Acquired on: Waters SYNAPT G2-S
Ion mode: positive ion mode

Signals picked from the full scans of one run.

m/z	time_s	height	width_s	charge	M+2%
362.3691	18	6.2e2	52	-	-
428.3715	23	4.4e2	25	-	-
184.1688	23	3.2e2	29	-	-
283.0459	27	4.7e2	33	-	-
287.1255	27	4.4e2	42	-	-
763.2188	31	8.5e2	52	-	-
311.2063	31	4.4e2	29	-	-
732.1310	31	4.2e2	20	-	-
813.6170	35	6.2e2	49	-	-
760.5685	35	5.9e2	37	-	-
308.2154	35	5.3e2	24	-	-
753.2313	35	3.1e2	25	-	-
775.6244	39	3.2e2	32	-	-
380.2921	43	5.4e2	49	-	-
473.3545	47	7.4e2	44	-	-
839.6225	47	6.4e2	49	-	-
790.6377	47	4.8e2	40	-	-
244.7874	47	4.5e2	32	-	-
410.1824	47	4.0e2	24	-	-
356.6832	47	3.8e2	52	-	-
301.0762	47	3.7e2	40	-	-
516.5395	47	3.0e2	29	-	-
751.5637	52	3.9e2	37	-	-
709.1265	52	3.6e2	29	-	-
212.1627	52	2.9e2	40	-	-
829.6743	55	8.2e2	29	-	-
759.5656	55	5.5e2	49	-	-
839.6422	55	5.0e2	33	-	-
461.1947	55	4.3e2	32	-	-
116.8912	55	3.9e2	24	-	-
782.1477	60	1.1e3	24	-	-
283.0489	60	9.9e2	24	-	-
788.6057	60	7.8e2	36	-	-
240.8659	60	5.1e2	20	-	-
343.0166	60	4.5e2	29	-	-
707.1371	64	9.1e2	32	-	-
223.2169	64	8.6e2	36	-	-
664.4466	64	8.5e2	15	-	-
789.6382	64	6.6e2	15	-	-
489.3220	64	6.1e2	20	-	-
745.5554	64	5.2e2	20	-	-
552.6295	64	4.2e2	32	-	-
267.2102	76	1.1e4	17	-	-
311.2366	76	1.0e4	12	-	-
457.2743	76	5.6e3	14	-	-
109.1014	76	5.5e3	26	-	-
221.0815	76	5.3e3	26	-	-
135.1169	76	4.4e3	26	-	-
389.1720	81	1.1e4	14	-	-
339.2883	81	9.9e3	17	-	-
133.0648	81	5.2e3	22	-	-
441.1299	84	1.0e4	12	-	-
699.4053	84	9.9e3	30	-	-
426.3352	84	9.5e3	16	-	-
437.3042	84	7.1e3	26	-	-
723.5064	84	5.2e3	26	-	-
409.3088	84	4.6e3	51	-	-
268.1438	84	4.4e3	16	-	-
454.3303	84	2.9e3	16	-	-
445.2911	89	8.3e3	16	-	-
479.2776	89	7.7e3	30	-	-
361.1996	89	6.5e3	17	-	-
271.2046	89	4.4e3	30	-	-
395.2928	89	3.7e3	34	-	-
363.3057	89	3.4e3	30	-	-
371.2257	89	2.7e3	26	-	-
471.3075	93	6.3e3	26	-	-
458.3602	93	4.2e3	17	-	-
345.1688	93	2.6e3	35	-	-
343.1917	97	7.4e3	17	-	-
455.3131	97	6.5e3	39	-	-
429.2979	97	6.0e3	17	-	-
397.3091	97	6.0e3	43	-	-
379.2990	97	4.2e3	21	-	-
744.5508	106	7.3e3	21	-	-
460.2829	111	1.0e4	30	-	-
381.3138	111	1.0e4	21	-	-
415.3194	111	5.0e3	46	-	-
269.1892	115	3.0e3	192	-	-
291.2099	120	1.1e4	16	-	-
293.2253	120	1.1e4	25	-	-
253.1581	120	1.1e4	16	-	-
129.0688	120	1.0e4	16	-	-
531.3074	120	9.4e3	39	1	-
288.1257	120	8.8e3	16	-	-
207.1165	120	8.5e3	21	-	-
251.1787	120	8.4e3	38	-	-
366.1719	120	7.8e3	12	-	-
194.1080	120	7.7e3	12	-	-
327.2673	120	7.5e3	12	-	-
175.1115	120	7.3e3	16	-	-
189.1271	120	6.8e3	16	-	-
156.0921	120	6.6e3	16	-	-
481.2478	120	6.3e3	17	-	-
221.1330	120	5.9e3	16	-	-
213.1273	120	5.9e3	16	-	-
267.1735	120	5.3e3	21	-	-
279.2106	120	5.2e3	30	-	-
163.1116	120	3.8e3	16	-	-
534.2268	123	7.7e3	51	1	-
